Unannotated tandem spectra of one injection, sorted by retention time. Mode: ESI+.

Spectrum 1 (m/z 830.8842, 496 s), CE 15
top [over 70%]: 120.081,129.102,813.405
high [30 to 70%]: 70.065,84.081,86.096,136.076,255.871,703.695,745.378,754.464,790.918,790.946,795.084,797.169,798.495,803.768,804.107,810.443,812.866,817.264,826.938

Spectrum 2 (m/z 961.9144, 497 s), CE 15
top [over 70%]: 799.406,878.198,946.848,953.291,955.080,956.741,960.347
high [30 to 70%]: 769.601,787.407,794.230,825.533,831.938,836.759,862.517,870.711,899.982,909.274,930.185,933.336,942.341,949.590,951.082

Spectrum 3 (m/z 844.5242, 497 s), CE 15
top [over 70%]: 120.080,742.404,771.103,789.652,799.943,801.297,813.252,817.536
high [30 to 70%]: 84.081,86.096,110.070,129.102,136.075,776.907,789.301,803.483,812.332,815.770,824.711,832.815,841.799,844.533

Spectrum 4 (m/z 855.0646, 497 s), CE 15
top [over 70%]: 120.080,129.102,289.972,712.722,813.658
high [30 to 70%]: 70.065,84.081,86.096,136.076,713.857,759.658,762.053,775.274,776.456,790.001,796.408,798.980,815.349,822.553,824.591,847.984,851.010

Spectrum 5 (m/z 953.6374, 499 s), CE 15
top [over 70%]: 801.492,910.182,942.537,951.470
high [30 to 70%]: 86.096,120.082,129.102,839.575,866.060,871.061,888.091,888.489,914.220,934.376,935.208,939.246,941.282,945.011,947.500,947.942,949.611,951.578

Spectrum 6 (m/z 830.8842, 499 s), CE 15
top [over 70%]: 136.075,709.750,812.885
high [30 to 70%]: 84.081,86.096,120.081,129.103,679.436,741.445,759.635,776.960,779.153,780.676,798.757,799.890,806.531,808.395,815.216,817.476,819.316,825.398,828.047

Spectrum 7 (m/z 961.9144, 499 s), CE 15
top [over 70%]: 120.080,129.102,693.151,793.108,880.623,895.574,922.669,943.232,958.877
high [30 to 70%]: 602.872,759.227,782.912,804.344,841.111,861.002,861.307,892.179,901.914,929.319,930.252,959.493,959.760

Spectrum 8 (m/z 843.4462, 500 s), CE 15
top [over 70%]: 770.220,807.557,815.354
high [30 to 70%]: 52.044,60.078,78.057,98.947,120.081,202.236,216.171,233.780,307.998,729.980,732.363,764.259,783.781,789.869,793.097,798.982,825.254,838.729,841.252

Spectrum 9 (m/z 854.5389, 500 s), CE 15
top [over 70%]: 796.918,824.434
high [30 to 70%]: 70.065,84.045,84.081,120.080,129.103,136.075,207.766,699.071,699.239,767.648,773.135,788.093,792.662,803.326,819.354,820.843,829.081,834.735,838.666,848.792

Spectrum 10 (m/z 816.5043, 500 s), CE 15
top [over 70%]: 86.097,120.081,129.102,665.499,794.766,812.386
high [30 to 70%]: 70.065,84.080,136.076,702.932,717.631,733.374,739.292,756.404,776.778,777.199,777.453,779.194,786.834,798.605,814.474,814.674

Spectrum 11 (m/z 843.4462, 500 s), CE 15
top [over 70%]: 86.097,129.101,827.725,831.551
high [30 to 70%]: 70.065,120.081,136.076,159.092,711.355,721.917,725.740,762.992,765.568,769.571,771.539,786.766,802.071,821.106,825.453,826.065,829.657,843.449

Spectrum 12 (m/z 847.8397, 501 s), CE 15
top [over 70%]: 120.082,795.012,835.546
high [30 to 70%]: 70.065,84.081,86.096,110.070,129.103,136.076,711.756,759.632,766.005,772.143,787.595,803.825,811.958,813.732,816.036,820.473,837.416,839.000,841.445

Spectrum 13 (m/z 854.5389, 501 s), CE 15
top [over 70%]: 120.080,129.102,136.076,781.562,850.276,850.564
high [30 to 70%]: 86.097,101.072,660.704,717.035,723.781,757.178,760.078,761.299,777.816,803.574,804.453,807.329,807.794,811.801,827.220,849.661

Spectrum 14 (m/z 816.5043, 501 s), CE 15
top [over 70%]: 120.081,129.102,741.532,753.738,792.586
high [30 to 70%]: 72.080,84.081,86.097,136.076,657.236,661.486,728.278,738.704,747.622,752.500,754.394,767.847,769.141,778.165,779.748,779.766,803.515

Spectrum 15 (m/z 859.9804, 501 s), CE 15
top [over 70%]: 84.081,129.102,136.075,574.194,743.120,762.741,785.723,788.390,822.516,829.217,834.718,842.569,855.932,856.959
high [30 to 70%]: 70.066,86.095,110.071,678.138,737.428,750.764,821.988,847.010

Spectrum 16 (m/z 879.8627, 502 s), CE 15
top [over 70%]: 56.924,798.581,828.658
high [30 to 70%]: 61.978,66.888,73.040,78.993,92.967,98.923,111.956,147.063,149.153,429.714,733.928,754.829,768.527,815.688,823.738,837.665,843.605,849.827,872.446

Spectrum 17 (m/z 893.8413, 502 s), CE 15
top [over 70%]: 86.096,804.349,805.747,860.691,867.107
high [30 to 70%]: 120.080,129.102,136.075,251.256,652.700,795.580,816.478,824.999,836.307,841.456,845.303,871.436,873.118,876.075,885.992,886.284,890.072

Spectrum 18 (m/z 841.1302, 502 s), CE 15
top [over 70%]: 718.504,799.494
high [30 to 70%]: 70.064,84.081,86.096,120.080,129.102,136.075,201.123,695.742,738.896,763.333,764.553,787.490,792.474,797.835,811.078,811.412,811.522,817.294,834.217,839.520

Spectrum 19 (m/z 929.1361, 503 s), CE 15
top [over 70%]: 835.154,873.883
high [30 to 70%]: 120.082,696.461,705.479,763.429,772.725,815.181,822.283,847.550,864.554,866.285,872.257,879.722,908.738,913.085,913.639,916.597,917.069,917.894,919.431,927.082

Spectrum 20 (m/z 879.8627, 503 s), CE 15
top [over 70%]: 764.557,808.357,812.437,866.511
high [30 to 70%]: 84.081,86.096,129.102,136.075,755.401,780.383,797.432,803.771,807.963,830.111,846.454,855.667,859.337,861.836,869.964,871.475,872.105,872.866

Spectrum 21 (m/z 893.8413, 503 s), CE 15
top [over 70%]: 120.081,129.102,838.617,893.845
high [30 to 70%]: 84.081,86.097,110.071,136.075,156.081,686.619,721.951,756.542,804.045,824.492,854.201,855.620,871.232,876.257,880.902,881.592,886.180,892.243

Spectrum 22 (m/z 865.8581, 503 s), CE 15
top [over 70%]: 120.080,136.076,743.750,829.975,833.316,855.823
high [30 to 70%]: 110.071,129.102,684.398,697.568,711.573,757.631,768.104,785.383,801.743,821.054,837.970,843.817,847.474,858.107,860.719,862.319

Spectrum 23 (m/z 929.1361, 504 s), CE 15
top [over 70%]: 880.605,891.986,897.946,898.883,920.285,925.576
high [30 to 70%]: 86.097,120.080,136.077,686.165,726.022,827.115,835.765,858.818,876.268,884.205,886.007,911.589,911.707,915.513,923.299,924.501

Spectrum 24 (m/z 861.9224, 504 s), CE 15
top [over 70%]: 782.366,807.604,841.124
high [30 to 70%]: 60.064,78.027,86.013,98.090,102.930,103.853,105.050,120.081,125.894,484.249,739.803,741.783,785.196,803.727,809.017,809.328,818.871,835.595,848.946

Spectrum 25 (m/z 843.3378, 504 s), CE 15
top [over 70%]: 129.102,136.076,732.482,776.501,816.389,832.238,834.637,841.318
high [30 to 70%]: 120.080,699.122,711.724,742.607,779.530,781.330,805.299,823.337,824.968,829.016,830.935,832.460,840.700,841.451

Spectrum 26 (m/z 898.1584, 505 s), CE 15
top [over 70%]: 804.328,825.797,895.629,896.099
high [30 to 70%]: 84.080,86.097,129.101,136.075,787.455,798.668,801.943,828.232,837.691,843.179,845.335,851.765,859.613,862.768,873.192,873.503,875.493,896.266

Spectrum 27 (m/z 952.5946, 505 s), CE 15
top [over 70%]: 796.287,869.242,869.961,894.382,912.747,924.199,933.514,935.133
high [30 to 70%]: 120.080,129.101,136.076,710.341,851.959,857.615,866.168,899.847,924.268,928.553,938.155,938.666,945.782,948.509

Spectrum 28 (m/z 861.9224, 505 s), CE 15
top [over 70%]: 726.148,823.161,839.144
high [30 to 70%]: 86.096,120.080,129.101,712.985,767.636,776.515,795.434,800.920,814.205,815.504,817.180,824.331,824.924,826.218,834.660,853.237,853.408,858.273,859.888

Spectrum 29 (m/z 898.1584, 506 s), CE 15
top [over 70%]: 822.203,844.039,880.481,894.249
high [30 to 70%]: 120.080,120.083,129.102,740.883,755.857,759.323,794.720,818.694,841.352,845.988,855.350,860.125,867.686,872.001,889.962,890.161,890.756,896.605

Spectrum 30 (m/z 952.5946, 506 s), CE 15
top [over 70%]: 677.167,947.898
high [30 to 70%]: 86.097,129.102,147.842,816.495,824.493,854.705,864.040,871.758,885.644,891.205,891.793,899.889,908.707,924.985,928.042,929.836,931.203,936.366,946.428,950.861

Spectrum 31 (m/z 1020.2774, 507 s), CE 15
top [over 70%]: 974.116,986.474,992.058,1016.310
high [30 to 70%]: 195.234,763.445,801.244,804.158,820.292,871.266,926.929,957.921,966.319,967.912,973.486,975.715,986.390,993.955,997.845,998.598,1004.817,1013.611

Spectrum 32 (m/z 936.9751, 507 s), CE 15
top [over 70%]: 905.006,910.350,910.704,934.146
high [30 to 70%]: 169.208,253.877,808.685,886.659,888.339,893.081,895.262,896.095,903.562,919.217,924.868,924.913,925.219,926.666,926.775,931.408,932.160,933.472

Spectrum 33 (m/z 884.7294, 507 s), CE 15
top [over 70%]: 120.080,790.981,823.039,865.243
high [30 to 70%]: 86.096,129.102,136.076,243.879,598.299,734.320,812.598,823.565,823.908,832.742,844.600,847.227,857.461,857.760,863.093,864.534,877.040,877.260

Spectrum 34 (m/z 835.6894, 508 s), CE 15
top [over 70%]: 120.080,757.814,775.887,808.531,832.382,832.983
high [30 to 70%]: 70.065,86.097,129.101,136.074,690.397,736.953,752.737,753.959,762.554,771.705,804.073,806.566,822.773,829.639,832.586,833.052

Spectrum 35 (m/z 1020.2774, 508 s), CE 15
top [over 70%]: 907.539,937.037,1009.140
high [30 to 70%]: 731.358,800.085,826.211,855.580,877.728,899.041,903.096,903.392,945.851,959.252,977.247,983.447,1004.715,1004.743,1009.171,1015.359,1016.367,1017.029,1017.118

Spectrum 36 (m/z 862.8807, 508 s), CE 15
top [over 70%]: 129.101,136.075,836.483,859.391
high [30 to 70%]: 120.081,744.883,789.062,808.765,815.605,817.034,827.615,832.197,834.274,845.748,846.239,847.909,848.967,849.218,851.047,857.320,859.142,862.869

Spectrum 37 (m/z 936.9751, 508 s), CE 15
top [over 70%]: 755.702
high [30 to 70%]: 70.064,129.102,136.075,208.835,827.538,862.691,875.888,877.325,878.306,881.001,892.585,893.133,893.203,898.120,899.443,902.102,903.204,909.886,913.888,925.545,934.294

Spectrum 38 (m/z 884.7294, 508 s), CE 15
top [over 70%]: 120.081,765.568,841.630,844.497,850.419,857.035,868.200,870.569,877.675
high [30 to 70%]: 86.096,673.829,678.724,797.131,804.826,820.674,828.978,835.247,849.199,856.502,876.885,877.053,879.696

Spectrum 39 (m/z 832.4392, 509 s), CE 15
top [over 70%]: 62.983,69.891,761.283,812.613,823.091
high [30 to 70%]: 50.073,54.084,63.950,66.061,70.093,74.908,92.957,111.861,120.080,144.916,770.140,788.580,796.446,797.733,816.351,826.428,826.964

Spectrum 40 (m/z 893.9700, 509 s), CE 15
top [over 70%]: 84.080,86.096,238.039,855.781,890.647
high [30 to 70%]: 120.081,129.101,136.076,736.944,778.565,790.315,824.495,831.957,843.748,857.707,867.522,875.455,877.960,879.309,881.901,891.829,893.964

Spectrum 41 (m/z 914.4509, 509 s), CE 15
top [over 70%]: 820.865
high [30 to 70%]: 86.096,120.080,129.103,648.358,729.052,781.421,806.928,817.165,826.009,856.256,862.817,869.975,872.068,879.375,880.856,883.980,889.721,892.463,892.780,897.478,912.637

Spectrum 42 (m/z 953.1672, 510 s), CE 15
top [over 70%]: 921.637,943.172
high [30 to 70%]: 129.103,747.772,751.789,860.284,862.096,880.540,909.458,910.708,931.888,932.845,934.071,935.323,940.990,944.136,945.192,945.785,945.903,949.082,950.893,951.361

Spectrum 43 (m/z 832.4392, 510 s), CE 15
top [over 70%]: 807.365,818.697
high [30 to 70%]: 84.080,86.095,120.082,129.101,136.075,657.210,667.152,695.721,740.590,747.751,761.132,784.099,787.541,803.510,810.841,811.919,821.660,823.785,825.929,828.087

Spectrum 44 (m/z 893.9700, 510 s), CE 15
top [over 70%]: 86.096,120.080,129.101,695.975,734.564,741.353,793.831,838.682,883.066
high [30 to 70%]: 731.619,762.391,769.845,781.343,845.457,850.250,851.210,859.590,862.638,869.986,871.024,889.368,892.426

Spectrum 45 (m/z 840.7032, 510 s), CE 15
top [over 70%]: 84.080,86.097,120.082,129.102,756.687,799.501,811.408,829.253,829.866
high [30 to 70%]: 738.907,768.953,789.851,795.892,798.989,811.327,824.807,828.192,830.376,831.077,831.203,834.208,837.378

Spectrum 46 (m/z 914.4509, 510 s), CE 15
top [over 70%]: 180.146,855.745
high [30 to 70%]: 120.082,136.076,693.217,729.366,731.590,733.275,744.955,801.725,808.299,809.031,811.003,856.450,864.030,865.298,882.678,885.402,896.319,902.679,911.917,912.750

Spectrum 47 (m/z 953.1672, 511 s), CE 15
top [over 70%]: 893.072,914.071,945.372
high [30 to 70%]: 86.096,120.082,129.102,136.075,852.811,868.992,869.226,877.500,880.992,883.947,904.258,908.914,924.906,925.001,932.174,939.126,941.096,948.716,951.575

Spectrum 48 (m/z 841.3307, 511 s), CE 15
top [over 70%]: 72.917,778.424,789.752,794.792,807.605,808.220,810.529,822.824
high [30 to 70%]: 78.919,81.919,82.087,102.076,120.080,129.101,708.887,724.129,747.442,759.039,779.484,809.055,814.107,825.507

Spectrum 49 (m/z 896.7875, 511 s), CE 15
top [over 70%]: 854.145,875.115,879.870,893.392
high [30 to 70%]: 84.045,84.080,86.096,120.080,136.075,691.570,717.294,745.446,756.947,806.745,840.270,846.514,849.581,857.856,867.731,870.301,875.776,884.475

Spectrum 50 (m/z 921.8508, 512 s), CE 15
top [over 70%]: 120.081,839.635
high [30 to 70%]: 86.097,680.865,751.450,782.069,792.630,793.842,795.345,837.248,859.407,866.709,872.183,892.525,894.607,907.910,910.534,912.010,913.473,915.898,917.610
mid [10 to 30%]: 755.761

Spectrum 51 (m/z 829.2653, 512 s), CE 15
top [over 70%]: 61.001,120.081,129.102,136.075,212.050,747.441,791.938,808.323
high [30 to 70%]: 70.066,84.045,84.081,86.096,159.093,635.797,744.254,745.108,747.277,748.389,788.714,794.934,811.061,812.850

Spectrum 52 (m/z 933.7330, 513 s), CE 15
top [over 70%]: 761.297,815.298,881.620,909.511,916.093,926.630
high [30 to 70%]: 120.080,831.832,833.343,837.793,840.877,841.878,856.089,860.106,861.568,870.321,872.071,903.564,919.644,924.841,930.592,931.550

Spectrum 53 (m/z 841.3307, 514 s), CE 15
top [over 70%]: 84.081,86.096,120.080,129.103,724.336,728.523,776.820,818.796,821.018,831.318
high [30 to 70%]: 84.044,136.077,717.923,735.903,753.120,760.239,789.092,812.530,829.876,831.378,838.319,839.022

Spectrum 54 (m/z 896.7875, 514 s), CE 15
top [over 70%]: 120.081,708.516,746.699,824.412,826.082,826.226,843.985,885.438,891.625,894.888
high [30 to 70%]: 110.070,129.103,673.803,746.362,808.361,814.726,818.899,823.789,828.321,860.376,882.778,890.893

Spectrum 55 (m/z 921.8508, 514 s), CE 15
top [over 70%]: 855.887
high [30 to 70%]: 86.097,120.081,720.216,724.520,815.336,818.153,836.849,847.543,854.436,862.779,871.877,872.412,879.695,881.908,883.606,887.154,888.155,890.493,891.983,892.990,902.459

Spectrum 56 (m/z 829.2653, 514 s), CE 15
top [over 70%]: 84.081,706.509,758.245,790.384,804.481
high [30 to 70%]: 110.072,120.081,129.101,159.092,677.993,707.081,721.535,737.665,743.250,752.181,776.746,779.897,816.849,821.826,822.150,823.558,826.928

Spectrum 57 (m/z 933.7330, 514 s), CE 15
top [over 70%]: 795.174,855.358,915.062,916.776,926.841
high [30 to 70%]: 84.081,819.341,851.899,855.659,856.975,871.999,888.590,910.869,913.819,916.414,921.872,922.695,924.055,928.713,930.699,931.304,931.520

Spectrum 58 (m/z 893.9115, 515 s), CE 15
top [over 70%]: 63.887,68.043,368.742,777.907,781.792,828.513,857.512,891.149
high [30 to 70%]: 52.919,58.916,118.978,122.856,129.102,144.981,719.025,751.405,756.645,829.497,831.096,843.129,873.019,893.907

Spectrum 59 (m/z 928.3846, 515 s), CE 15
top [over 70%]: 660.572,895.483,919.630,924.016,925.200
high [30 to 70%]: 86.096,698.725,796.597,802.163,809.690,814.543,849.018,861.329,864.325,875.442,889.178,901.279,902.564,903.963,909.370,912.559,912.908

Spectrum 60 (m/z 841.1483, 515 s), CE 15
top [over 70%]: 86.096,662.747
high [30 to 70%]: 84.081,110.071,120.081,129.102,136.075,717.430,717.928,733.240,739.025,774.721,809.436,812.884,816.822,827.063,828.011,829.289,836.256,838.085,839.293,839.433

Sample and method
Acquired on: Waters SYNAPT G2-S
